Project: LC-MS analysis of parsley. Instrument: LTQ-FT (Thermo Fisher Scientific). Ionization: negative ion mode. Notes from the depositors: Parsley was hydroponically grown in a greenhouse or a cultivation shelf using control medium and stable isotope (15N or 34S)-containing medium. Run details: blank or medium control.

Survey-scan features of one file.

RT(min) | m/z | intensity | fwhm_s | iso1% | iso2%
104.94 | 409.2473 | 3.9e3 | 26 | - | -
104.94 | 553.4485 | 3.9e3 | 20 | - | -
104.98 | 581.5693 | 8.3e3 | 13 | - | -
104.98 | 526.1830 | 7.9e3 | 18 | - | -
104.98 | 480.4315 | 4.7e3 | 20 | - | -
105.07 | 1089.8015 | 6.9e3 | 19 | - | -
105.13 | 547.0939 | 1.8e4 | 8 | - | -
105.13 | 575.1253 | 1.6e4 | 8 | - | -
105.13 | 1465.9695 | 1.1e4 | 8 | 26 | -
105.13 | 1365.9765 | 1.1e4 | 8 | 31 | -
105.13 | 401.1636 | 8.2e3 | 8 | - | -
105.13 | 693.0231 | 7.9e3 | 8 | - | -
105.13 | 838.9532 | 6.2e3 | 11 | - | -
105.13 | 597.0922 | 4.4e3 | 11 | - | -
105.13 | 1482.9588 | 3.5e3 | 13 | - | -
105.17 | 190.9283 | 2.8e4 | 15 | - | -
105.17 | 626.7235 | 2.2e4 | 16 | 30 | 13
105.17 | 334.8636 | 1.9e4 | 13 | - | -
105.17 | 772.6532 | 9.2e3 | 16 | 34 | -
105.17 | 338.8595 | 7.7e3 | 16 | - | -
105.17 | 408.7889 | 7.2e3 | 13 | - | -
105.17 | 978.4756 | 7.1e3 | 16 | - | -
105.17 | 957.4412 | 6.7e3 | 12 | 27 | 32
105.17 | 625.6411 | 6.6e3 | 13 | - | -
105.17 | 554.7190 | 5.8e3 | 19 | - | -
105.17 | 1103.3716 | 5.7e3 | 15 | 40 | 58
105.17 | 885.5107 | 5.0e3 | 16 | 23 | 33
105.17 | 1066.5098 | 4.9e3 | 12 | - | -
105.17 | 843.5007 | 4.8e3 | 16 | - | -
105.17 | 632.7142 | 4.6e3 | 16 | - | -
105.17 | 771.5712 | 4.2e3 | 13 | - | -
105.17 | 1265.9827 | 4.2e3 | 11 | - | -
105.17 | 581.5838 | 3.7e3 | 21 | - | -
105.17 | 1124.4052 | 3.5e3 | 10 | - | -
105.17 | 832.5446 | 3.5e3 | 13 | 26 | -
105.17 | 262.8585 | 3.3e3 | 13 | - | -
105.17 | 364.7990 | 3.2e3 | 19 | - | -
105.21 | 336.8587 | 2.3e5 | 19 | - | -
105.21 | 482.7890 | 1.0e5 | 16 | 5 | 8
105.21 | 628.7188 | 1.0e5 | 16 | 11 | 15
105.21 | 774.6484 | 3.0e4 | 16 | 21 | 32
105.21 | 190.9288 | 2.8e4 | 10 | 2 | -
105.21 | 480.7938 | 1.6e4 | 16 | 34 | -
105.21 | 920.5791 | 9.3e3 | 12 | 31 | 46
105.21 | 479.7112 | 6.7e3 | 15 | - | -
105.21 | 335.8620 | 6.7e3 | 19 | 20 | -
105.21 | 697.5704 | 5.8e3 | 15 | - | -
105.21 | 700.6485 | 4.9e3 | 12 | - | -
105.21 | 146.9385 | 4.8e3 | 19 | - | -
105.21 | 486.7851 | 3.6e3 | 19 | - | -
105.21 | 483.7883 | 3.5e3 | 19 | - | -
105.21 | 1212.4398 | 3.3e3 | 10 | - | -
105.25 | 649.9891 | 3.8e3 | 25 | - | -
105.25 | 1381.1838 | 3.4e3 | 25 | - | -
105.29 | 526.1950 | 4.4e3 | 32 | - | -
105.29 | 650.0021 | 4.3e3 | 18 | - | -
105.29 | 480.4388 | 3.3e3 | 32 | - | -
105.34 | 190.9288 | 1.6e4 | 8 | 4 | -
